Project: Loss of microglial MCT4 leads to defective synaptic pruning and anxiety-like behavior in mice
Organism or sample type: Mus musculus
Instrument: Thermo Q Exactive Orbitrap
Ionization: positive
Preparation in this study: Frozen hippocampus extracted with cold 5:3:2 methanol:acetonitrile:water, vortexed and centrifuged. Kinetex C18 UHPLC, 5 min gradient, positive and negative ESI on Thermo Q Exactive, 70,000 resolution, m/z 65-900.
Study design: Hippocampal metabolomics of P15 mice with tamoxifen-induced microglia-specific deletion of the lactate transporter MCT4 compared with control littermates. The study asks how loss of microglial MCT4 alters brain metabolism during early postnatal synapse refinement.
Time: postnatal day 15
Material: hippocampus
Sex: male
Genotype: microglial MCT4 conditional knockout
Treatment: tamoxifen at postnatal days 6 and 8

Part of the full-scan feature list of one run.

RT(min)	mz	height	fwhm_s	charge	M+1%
4.28	149.024	3.3e4	4	-	-
4.29	82.022	2.9e5	16	-	-
4.29	187.960	4.9e4	7	-	-
4.29	170.981	4.9e4	3	-	-
4.29	167.006	4.8e4	5	-	-
4.29	169.008	3.8e4	9	-	-
4.29	230.962	3.8e4	4	-	-
4.29	141.994	3.2e4	3	-	-
4.30	199.992	6.6e4	4	-	-
4.30	174.977	4.6e4	9	-	-
4.30	115.017	4.5e4	5	-	-
4.30	195.138	4.2e4	4	-	-
4.30	180.022	4.1e4	4	-	-
4.30	199.001	3.8e4	6	-	-
4.30	181.123	3.3e4	2	-	-
4.31	133.975	1.0e5	3	-	-
4.31	153.033	3.8e4	3	-	-
4.31	103.034	3.2e4	2	-	-
4.31	115.029	6.2e4	4	-	-
4.32	104.107	8.0e4	4	-	-
4.32	141.051	5.3e4	15	-	-
4.32	118.032	4.4e4	1	-	-
4.32	417.847	4.0e4	3	-	-
4.32	169.123	3.8e4	5	-	-
4.33	88.509	3.7e5	12	-	-
4.33	227.201	3.8e4	2	-	-
4.33	129.959	3.7e4	4	-	-
4.33	93.016	3.3e4	3	-	-
4.33	129.954	3.3e4	3	-	-
4.33	128.971	3.4e4	3	-	-
4.33	371.036	3.1e4	4	-	-
4.34	220.935	1.3e5	7	-	-
4.34	107.031	5.6e4	3	-	-
4.34	100.029	4.5e4	5	-	-
4.34	110.028	3.9e4	8	-	-
4.34	139.112	3.2e4	4	-	-
4.34	89.107	3.1e4	2	-	-
4.34	118.065	3.0e4	3	-	-
4.34	182.977	1.1e5	6	-	-
4.34	135.003	5.6e4	6	-	-
